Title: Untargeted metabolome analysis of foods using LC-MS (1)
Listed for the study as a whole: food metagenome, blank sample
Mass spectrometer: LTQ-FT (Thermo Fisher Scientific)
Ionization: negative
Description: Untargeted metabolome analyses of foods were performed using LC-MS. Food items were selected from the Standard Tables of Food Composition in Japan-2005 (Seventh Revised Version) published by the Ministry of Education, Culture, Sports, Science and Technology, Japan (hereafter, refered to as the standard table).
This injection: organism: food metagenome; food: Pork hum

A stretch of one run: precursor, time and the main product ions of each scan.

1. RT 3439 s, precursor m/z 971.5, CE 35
Abundant:
487.7 645.5 909.6 953.4
Less abundant:
367.2 453.4 469.4 497.4 539.6 599.2 629.6 646.1 763.4 878.9 906.0 926.8 927.6 929.7 935.4 941.7 949.4
Low abundance:
952.7

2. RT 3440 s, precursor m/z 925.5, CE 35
Abundant:
907.5
Less abundant:
451.5 471.5 539.5 585.3 629.5 779.6 863.5
Low abundance:
395.2 435.4 453.2 495.4 511.7 567.4 611.3 717.4 735.4 761.5 894.2 906.9

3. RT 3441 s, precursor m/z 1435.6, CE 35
Abundant:
877.6 1187.5 1229.5 1247.5 1248.5 1289.5 1375.6 1393.6 1417.6
Less abundant:
1075.4 1085.6 1093.4 1169.6 1205.5 1230.5 1271.4 1273.5 1290.5 1331.5 1376.6 1394.6 1418.6

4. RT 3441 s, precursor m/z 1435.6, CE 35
Abundant:
1188.6 1206.6 1230.5 1248.6 1290.5 1376.6 1394.6 1418.5
Less abundant:
877.5 878.6 920.4 1044.7 1076.3 1094.6 1170.5 1247.7 1272.5 1274.6 1332.5 1393.8 1395.6 1419.5

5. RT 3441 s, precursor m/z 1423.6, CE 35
Abundant:
1283.0 1316.2 1342.9 1365.9 1379.2 1404.6
Less abundant:
781.5 978.8 1192.6 1260.7 1261.9 1284.5 1304.4 1363.4 1364.7 1365.3

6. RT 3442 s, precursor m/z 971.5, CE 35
Abundant:
909.4 910.7 954.4
Less abundant:
329.3 482.7 483.4 487.5 540.1 556.4 601.4 617.5 645.5 663.7 664.6 710.4 763.6 839.0 841.9 885.9 913.7 953.6 957.6

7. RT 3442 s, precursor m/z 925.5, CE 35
Abundant:
907.4
Less abundant:
451.4 471.5 539.5 585.5 611.5 629.5 717.4 779.5 863.6
Low abundance:
435.2 439.5 453.2 481.5 511.6 513.5 541.4 549.4 567.4 761.6 863.0

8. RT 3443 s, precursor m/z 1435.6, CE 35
Abundant:
1188.6 1230.6 1248.6 1290.5 1376.7 1394.6 1418.4
Less abundant:
877.5 878.5 919.4 920.4 1026.5 1076.5 1094.6 1170.6 1206.6 1272.4 1274.6 1332.5 1395.6
Low abundance:
1212.5 1247.4

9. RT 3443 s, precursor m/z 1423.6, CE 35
Abundant:
924.4 1285.8
Less abundant:
985.3 1062.4 1242.6 1243.4 1245.5 1363.8 1366.7 1377.2 1379.2 1381.3

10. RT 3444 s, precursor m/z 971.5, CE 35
Abundant:
909.6 910.6 954.4
Less abundant:
485.9 540.2 555.8 556.5 569.4 570.7 601.7 627.4 645.4 764.8 786.6 876.7 928.5 936.2 941.7 942.5 953.5
Low abundance:
646.5 842.7

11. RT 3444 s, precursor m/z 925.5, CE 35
Abundant:
907.5
Less abundant:
451.5 471.5 539.6 585.5 629.6 717.4 779.4 863.5
Low abundance:
435.2 437.6 453.4 469.5 493.5 513.4 567.5 611.2 612.0 735.3 761.3 866.5

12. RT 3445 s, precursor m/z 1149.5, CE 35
Abundant:
665.6 907.6 1051.6 1092.1 1104.5 1130.7
Less abundant:
373.1 668.4 686.9 737.0 788.8 830.4 846.2 862.4 964.9 972.0 980.8 1079.8 1087.2 1106.9 1121.0
Low abundance:
968.6
